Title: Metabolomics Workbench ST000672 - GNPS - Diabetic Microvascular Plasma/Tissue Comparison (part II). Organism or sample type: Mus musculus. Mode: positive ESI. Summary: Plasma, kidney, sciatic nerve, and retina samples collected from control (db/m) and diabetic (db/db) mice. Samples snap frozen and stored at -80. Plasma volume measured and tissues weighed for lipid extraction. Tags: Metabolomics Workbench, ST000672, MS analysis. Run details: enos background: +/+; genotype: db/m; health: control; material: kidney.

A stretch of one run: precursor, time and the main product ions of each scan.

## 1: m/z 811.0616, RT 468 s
strong (>30%): 792.6708 751.5805 630.6155 627.5883 264.2698
medium (5-30%): 184.0733 612.6057 669.5821 626.5824 648.6307
weak (<5%): 793.6761 262.2536 750.6022 750.5541 752.5878 670.5833 628.5660 614.6298

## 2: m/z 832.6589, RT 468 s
strong (>30%): 670.6293 652.6208 184.0739
medium (5-30%): 774.6334 612.5988 198.0896 792.5735 803.1195 185.0805 630.6077 691.6066 616.5972
weak (<5%): 370.3698 634.6115 773.5043 264.2640 300.2946 649.5220

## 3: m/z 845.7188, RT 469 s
strong (>30%): 787.6671 845.7117
medium (5-30%): 184.0731
weak (<5%): 197.0813

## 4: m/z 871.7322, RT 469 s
strong (>30%): 813.6815
medium (5-30%): 184.0732 871.7324
weak (<5%): 795.6725

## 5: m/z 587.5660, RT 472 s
strong (>30%): 552.5059 314.2774 313.2740
medium (5-30%): 570.5155
weak (<5%): 342.3060 551.5032 239.2375 286.2453

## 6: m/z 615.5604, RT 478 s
strong (>30%): 580.5270 615.5635
medium (5-30%): 341.2961 314.2791 315.2791 340.2932 342.2972 316.2814 339.2889 598.5327 313.2734 578.5276
weak (<5%): 579.5258 258.2408

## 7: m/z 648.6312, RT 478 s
strong (>30%): 630.6114 648.6234
medium (5-30%): 262.2519 612.6069 263.2551 264.2691
weak (<5%): 280.2618 250.2550 600.6027 265.2701 281.2676 252.2636 282.2784 184.0726 628.5893

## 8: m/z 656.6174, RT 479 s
strong (>30%): 656.6150 638.6034
medium (5-30%): 591.3707 282.2773 620.5924 309.0439 639.4164 281.0138 621.4151
weak (<5%): 264.2740 549.2911 385.2764 356.3473 337.0774 621.4373 590.5788 602.5634 327.0533

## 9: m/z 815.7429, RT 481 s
strong (>30%): 184.0735 185.0762
medium (5-30%): 186.0779 797.6779 813.0791 125.0005
weak (<5%): 86.0977

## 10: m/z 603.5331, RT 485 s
strong (>30%): 603.5336 262.2540 263.2554
medium (5-30%): 585.5757 281.2688
weak (<5%): 280.2614 251.2554 601.6557 341.3044 340.3523 573.5718 267.2593 341.3650 287.2480 601.5965 250.2567 109.1037 203.1767

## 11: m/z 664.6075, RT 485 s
strong (>30%): 629.5446 647.5508 341.3052 342.3071
medium (5-30%): 363.2849 343.3122 365.3055 339.2880 337.2728 367.3203 646.6204 289.2548 362.2763 608.3995
weak (<5%): 552.3223 496.2673 271.2393 203.1788

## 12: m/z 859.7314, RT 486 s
strong (>30%): 801.6808 859.7277
medium (5-30%): 184.0732

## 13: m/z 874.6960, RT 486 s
strong (>30%): 816.6466 874.6881
medium (5-30%): 184.0727 689.6476
weak (<5%): 815.6824 787.6755

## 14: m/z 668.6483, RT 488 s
strong (>30%): 668.6465 650.6378
medium (5-30%): 632.6346
weak (<5%): 282.2777 264.2701 300.2916 368.3878 318.3030 614.6237 265.2752 318.2896 368.4041 265.2547 252.2654 283.2838 301.2965 60.0485

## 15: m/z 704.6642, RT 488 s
strong (>30%): 704.6628 184.0733
medium (5-30%): 185.0761 59.0630 628.5967
weak (<5%): 686.5742 125.0011 563.5303 385.2658 650.6274 86.0974

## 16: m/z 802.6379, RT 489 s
strong (>30%): 184.0733
medium (5-30%): 185.0760 784.6746 800.1186 125.0003
weak (<5%): 198.0885 86.0977

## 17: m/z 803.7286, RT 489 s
strong (>30%): 184.0731 185.0760
medium (5-30%): 186.0773 785.6717
weak (<5%): 801.1189 124.9997 198.0889

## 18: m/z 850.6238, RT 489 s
strong (>30%): 792.5857 709.6111
medium (5-30%): 184.0710 791.6030 667.6069 762.6045
weak (<5%): 423.3788 198.0938 763.6168 667.6349 841.5597 833.7085

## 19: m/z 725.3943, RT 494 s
strong (>30%): 725.3918 666.4858 610.5392
medium (5-30%): 542.4989 365.2651 184.0698 351.3517 627.5441 362.2810 658.4155

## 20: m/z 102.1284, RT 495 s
strong (>30%): 102.1296 60.0480 60.0846
weak (<5%): 58.0685 74.0999 72.0840 61.0711 60.9381

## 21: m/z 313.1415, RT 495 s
strong (>30%): 149.0222 91.0559 313.1438 205.0851
weak (<5%): 179.0923 65.0406

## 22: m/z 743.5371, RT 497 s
strong (>30%): 628.5329 602.5270 726.4963 734.5028 184.0711 627.5454
medium (5-30%): 734.9843 684.4751 658.3964 602.5914 601.5131 601.6066 342.3059 700.4417 306.2805 651.5261
weak (<5%): 341.3097 552.5063

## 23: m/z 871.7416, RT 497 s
strong (>30%): 813.6837
medium (5-30%): 184.0733 812.5925 795.6815
weak (<5%): 813.6130 812.7081 784.5848 794.6826 185.0773 795.7139 627.5150 186.0739 59.0635 615.6108

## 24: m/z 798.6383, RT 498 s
strong (>30%): 798.6312
medium (5-30%): 184.0750 183.0643 781.6265 391.2885 189.1567 599.5529 177.1629 135.1193 149.1324 231.2094 163.1435 790.0512
weak (<5%): 739.5517 175.1528 657.6063 589.3978 327.2906

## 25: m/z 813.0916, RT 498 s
strong (>30%): 794.6856 632.6341 264.2688
medium (5-30%): 795.6880 614.6221 184.0737 633.6379 650.6415
weak (<5%): 282.2795 252.2679 616.6359 602.6224 615.6232 265.2725 651.6452

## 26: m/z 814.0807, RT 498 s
strong (>30%): 795.6868 184.0734 633.6346
medium (5-30%): 264.2692 265.2711 615.6259 796.6879 632.6259
weak (<5%): 651.6462 617.6392 282.2785 634.6472 614.6216 185.0766 283.2863 124.9993 603.6204 252.2677

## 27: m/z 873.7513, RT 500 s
strong (>30%): 815.6976
medium (5-30%): 184.0734 873.7502
weak (<5%): 797.6863

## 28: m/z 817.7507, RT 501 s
strong (>30%): 184.0730 185.0756
medium (5-30%): 186.0774 799.6927 815.0909 125.0000
weak (<5%): 86.0982 740.6200

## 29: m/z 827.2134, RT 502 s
strong (>30%): 815.6971 816.7003 184.0732 778.6064 779.6086
medium (5-30%): 654.6138 655.6182 817.7039 198.0899
weak (<5%): 185.0786 780.6075 809.6786 810.6074 797.6449 124.9993 197.0798

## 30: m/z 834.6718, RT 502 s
strong (>30%): 834.6747
medium (5-30%): 184.0734
weak (<5%): 632.6311 805.1351 614.6233 805.6299 392.3922 794.5660 518.8594 693.6149 832.0236 474.3691 185.0783 776.6423 361.2776 615.6277 795.5771

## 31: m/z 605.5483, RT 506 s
strong (>30%): 264.2685 265.2721
medium (5-30%): 587.5925 282.2808 283.2838 575.5998 252.2694 253.2712
weak (<5%): 341.3615 603.6747 340.3605

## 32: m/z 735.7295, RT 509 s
strong (>30%): 184.0737 735.7352
medium (5-30%): 88.1140 185.0770 630.6190
weak (<5%): 648.6282 733.2229 612.6104

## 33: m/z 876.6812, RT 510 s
strong (>30%): 876.6733 735.6288
medium (5-30%): 818.7092 184.0737 818.6719
weak (<5%): 817.6993 837.6856 838.6734 691.6482 789.6155 846.6652 697.6917

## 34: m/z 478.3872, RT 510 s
strong (>30%): 88.1136 478.3873
medium (5-30%): 427.8246
weak (<5%): 427.3212 162.9463 418.8205 427.3346 281.0514

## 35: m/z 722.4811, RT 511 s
strong (>30%): 658.4058 627.5330 184.0738
medium (5-30%): 628.5278 659.4112 341.3077 628.5481
weak (<5%): 631.6201 262.2464 713.4645 713.5060 341.3176 625.5037 600.5052 660.4323 359.2524 630.6202 605.6011

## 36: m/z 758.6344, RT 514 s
strong (>30%): 184.0734
medium (5-30%): 281.0512 503.1066 341.0173 429.0888 415.0364 355.0710
weak (<5%): 221.0848 504.1078 282.0526 147.0658 326.9668 207.0336

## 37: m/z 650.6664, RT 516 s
strong (>30%): 632.6263
medium (5-30%): 263.2570 262.2533 614.6160 264.2603
weak (<5%): 281.2675 630.6149 602.6146 284.2958 280.2635 251.2563 250.2529 282.2720

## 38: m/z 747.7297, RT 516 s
strong (>30%): 630.6175 648.6276
medium (5-30%): 262.2523 747.7319 184.0733 612.6077
weak (<5%): 280.2630 606.5502 600.6119 433.3523 432.3490 250.2529 185.0776

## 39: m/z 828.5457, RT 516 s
strong (>30%): 687.6264
medium (5-30%): 828.5427 184.0732 769.4753 645.4850
weak (<5%): 817.7208 793.6077 815.7088 198.0887 818.7125

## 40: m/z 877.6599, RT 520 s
strong (>30%): 819.6693 184.0732
medium (5-30%): 790.6195 837.6934 818.6763
weak (<5%): 736.6509 736.6158 185.0755 839.6887 817.5879 847.6596 838.6971 819.5964 874.8999 845.6116 840.6633 819.7868 818.7429

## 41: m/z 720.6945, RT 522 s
strong (>30%): 184.0730 720.6949 579.5350
medium (5-30%): 605.5488 59.0632
weak (<5%): 644.6263 632.3839

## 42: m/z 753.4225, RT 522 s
strong (>30%): 753.4283
medium (5-30%): 379.3966
weak (<5%): 612.5467 184.0749 361.2747 736.4038 736.4404 340.0052 595.4682 393.2984 269.2198 362.2744 605.5520 88.1095 478.3415 118.1312 392.2962

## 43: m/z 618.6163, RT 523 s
strong (>30%): 618.6135
medium (5-30%): 264.2691 250.2521 600.6022
weak (<5%): 282.2784 252.2632 588.6136 268.2624 238.2502 354.3747 228.2730 588.6378 252.2761 184.0743 354.3859 197.0735

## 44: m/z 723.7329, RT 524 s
strong (>30%): 723.7328
medium (5-30%): 184.0751 706.5070 88.1142 627.5323 618.6210 629.5261 714.9700 659.4165 626.5287 658.4200 551.3222 663.4525 650.6583 624.6273 625.5289 628.5408 632.6304

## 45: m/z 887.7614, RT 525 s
strong (>30%): 829.7156
medium (5-30%): 184.0732
weak (<5%): 852.7178 811.7121 800.6110 786.5873 88.1138 852.6651

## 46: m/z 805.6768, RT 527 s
strong (>30%): 805.6736
medium (5-30%): 184.0726 664.6247
weak (<5%): 185.0725 622.4916 627.5372 414.2637 747.6111 143.1565 198.0851 413.2696 386.2739 415.2827 803.0698 413.2541 718.5612 651.5276 746.4658

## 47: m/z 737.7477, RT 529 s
strong (>30%): 737.7493 88.1138
medium (5-30%): 632.6320 650.6438
weak (<5%): 264.2679 614.6183 184.0722 638.6399 702.5696 735.4117 282.2833 186.0823 579.5558 185.0750 252.2673 602.6150

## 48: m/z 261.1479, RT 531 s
strong (>30%): 98.9747
medium (5-30%): 159.0380 158.9955 99.9784 160.0369 159.9977 140.0010 54.9898 160.0162 159.0065
weak (<5%): 88.1101

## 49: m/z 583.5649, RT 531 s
strong (>30%): 565.5527 313.2773 565.5722
medium (5-30%): 313.3016
weak (<5%): 57.0769

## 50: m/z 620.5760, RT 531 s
strong (>30%): 620.5773
medium (5-30%): 603.4103 602.6203 603.5623 537.2666 603.3907 184.0773
weak (<5%): 135.1134 602.6507 149.1332 149.1415 525.9005 525.1886 491.2783 198.0897 123.1163 315.2658 175.1507

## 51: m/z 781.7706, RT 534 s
strong (>30%): 132.1387 781.7714 184.0724
medium (5-30%): 746.6260
weak (<5%): 185.0765 627.5195 746.5986 764.6276 86.0990 651.5704 132.0750 682.6885 632.6322 598.4739 722.4906

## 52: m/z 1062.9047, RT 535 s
strong (>30%): 672.6233 1062.8993
medium (5-30%): 413.2637
weak (<5%): 921.7844

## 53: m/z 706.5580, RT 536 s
strong (>30%): 706.5502 629.5282
medium (5-30%): 184.0720
weak (<5%): 618.3752 649.5152 153.0905 289.2152 689.7288 635.5390 572.3301 121.1000

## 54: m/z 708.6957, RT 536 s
strong (>30%): 708.6967
medium (5-30%): 59.0631 603.5331 407.3165 631.5336 411.3508
weak (<5%): 632.6375 409.3310 435.3471 575.5048 629.5386 632.6187 650.6571 264.2686 263.2361 629.5134 184.0701

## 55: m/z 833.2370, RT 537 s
strong (>30%): 833.2392
medium (5-30%): 355.0706 356.0714 184.0729 281.0519
weak (<5%): 282.0506 221.0841 430.0916 504.1060 416.0414 429.0891 341.0182 415.0354 503.1036 578.1256 342.0194 691.6481 147.0667

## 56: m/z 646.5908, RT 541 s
strong (>30%): 264.2688 628.6326
medium (5-30%): 278.2834 282.2812 252.2704 616.6526 292.2998 616.6331
weak (<5%): 296.2991 629.5638 266.2793 184.0706 382.4006 644.6074 121.1041 149.1321 163.1512 629.5938

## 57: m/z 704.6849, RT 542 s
strong (>30%): 184.0737 704.6906
medium (5-30%): 185.0769 280.2650
weak (<5%): 686.6813 686.5662 686.5408 308.2956 124.9997 702.3288 644.4232 686.6122

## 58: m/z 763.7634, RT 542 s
strong (>30%): 184.0726 646.6481 763.7626
medium (5-30%): 664.6589 185.0777 88.1134 264.2703 658.6550 628.6430
weak (<5%): 278.2848 676.6651

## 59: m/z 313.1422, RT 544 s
strong (>30%): 149.0224 91.0570 205.0835 313.1434
medium (5-30%): 65.0483
weak (<5%): 221.1157 296.1908

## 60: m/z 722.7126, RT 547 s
strong (>30%): 722.7083
medium (5-30%): 59.0626
weak (<5%): 184.0724 705.6331 603.5312 646.6523 705.5007 421.3328 687.6208 687.6018 704.6843 658.4175 409.3302 425.3591 264.2657 720.4075 423.3358 658.3853

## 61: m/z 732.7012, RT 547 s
strong (>30%): 732.6970 184.0731
medium (5-30%): 88.1134
weak (<5%): 547.3263 591.5567 715.6365 125.0029

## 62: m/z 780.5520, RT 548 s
strong (>30%): 780.5474
medium (5-30%): 184.0727 745.6294
weak (<5%): 182.0799 597.4794 721.4874 223.0553 639.5789 627.5328 475.3321 463.3109 721.4547 233.1168 623.4915 762.6581 474.3423 727.6309 630.4702

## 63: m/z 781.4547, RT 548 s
strong (>30%): 781.4568
medium (5-30%): 184.0740
weak (<5%): 407.4250 182.0841 722.4859 746.6474 389.4041 598.4855 779.0635 476.3384 624.4951 340.0065 746.6318 118.1234 88.1157 627.5427

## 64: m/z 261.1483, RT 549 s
strong (>30%): 98.9764 140.0026 159.0317 99.9790
medium (5-30%): 141.0033 160.0382 220.0951 141.0406 158.9993 160.0020 160.0489 141.0561
weak (<5%): 83.0000

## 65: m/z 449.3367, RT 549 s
strong (>30%): 449.3399 59.0635

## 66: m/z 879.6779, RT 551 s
strong (>30%): 861.6776 792.5717 821.6426 184.0737
medium (5-30%): 792.6034 197.0795 847.6580 628.5399 627.5504 862.6978 551.5110 183.0692 507.3362 862.6812 847.7068 667.6071 819.6234 451.2986

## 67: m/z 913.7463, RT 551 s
strong (>30%): 913.7506
medium (5-30%): 878.7202 552.5063 551.4991 896.7500 896.6909 616.4948 614.4779 782.5916
weak (<5%): 588.4974 795.6398 627.5534 615.4809 613.4792 601.5214 197.0767 556.3219 615.4086

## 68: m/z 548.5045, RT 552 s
strong (>30%): 475.4153 419.3532 548.5018 149.0576
medium (5-30%): 107.0507 163.1110 167.0702 273.1762 531.3318 531.5157 219.1787 88.1160 531.4750
weak (<5%): 157.1294 475.4561 71.0891 282.2864

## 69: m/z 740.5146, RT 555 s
strong (>30%): 740.5196 599.5042
medium (5-30%): 313.2773 625.5106
weak (<5%): 722.7100 723.5314 184.0757 350.3459 88.1125 551.4937 330.2765 686.4500 658.6523 625.5581 723.4973 686.4194

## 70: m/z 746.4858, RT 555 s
strong (>30%): 184.0730 605.5489 746.4846
medium (5-30%): 601.5083 604.5367 102.1329 185.0687 603.5247 425.3890
weak (<5%): 711.6170 272.9190 287.2284 611.2050 601.5438

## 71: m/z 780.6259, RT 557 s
strong (>30%): 780.6252
medium (5-30%): 184.0734 182.0808
weak (<5%): 721.4728 745.6233 748.5962 745.6504 475.3408 597.4944 778.1217 727.6080 221.0473 762.5021 361.2835 102.1285 627.5356 639.5205 762.6143

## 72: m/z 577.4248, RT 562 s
strong (>30%): 577.4243 197.0811
weak (<5%): 237.1122 545.4065 135.1181 441.3042 245.2279 149.1353 559.4175 95.0859 427.2863 159.1122 217.1965 211.0965 495.3455 549.4232 265.2530 219.0995

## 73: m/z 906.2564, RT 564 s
strong (>30%): 906.2576
medium (5-30%): 429.0894 355.0693 281.0516 341.0186
weak (<5%): 847.6851 221.0881 848.6789 503.1056 889.2217 894.7282 871.7713 848.7360 184.0740 147.0641 207.0401 819.6537 267.0025

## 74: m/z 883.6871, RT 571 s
strong (>30%): 88.1136 197.0802 796.6387
medium (5-30%): 89.1165 198.0841 866.6995
weak (<5%): 782.5615 880.9244 682.6163 682.6412
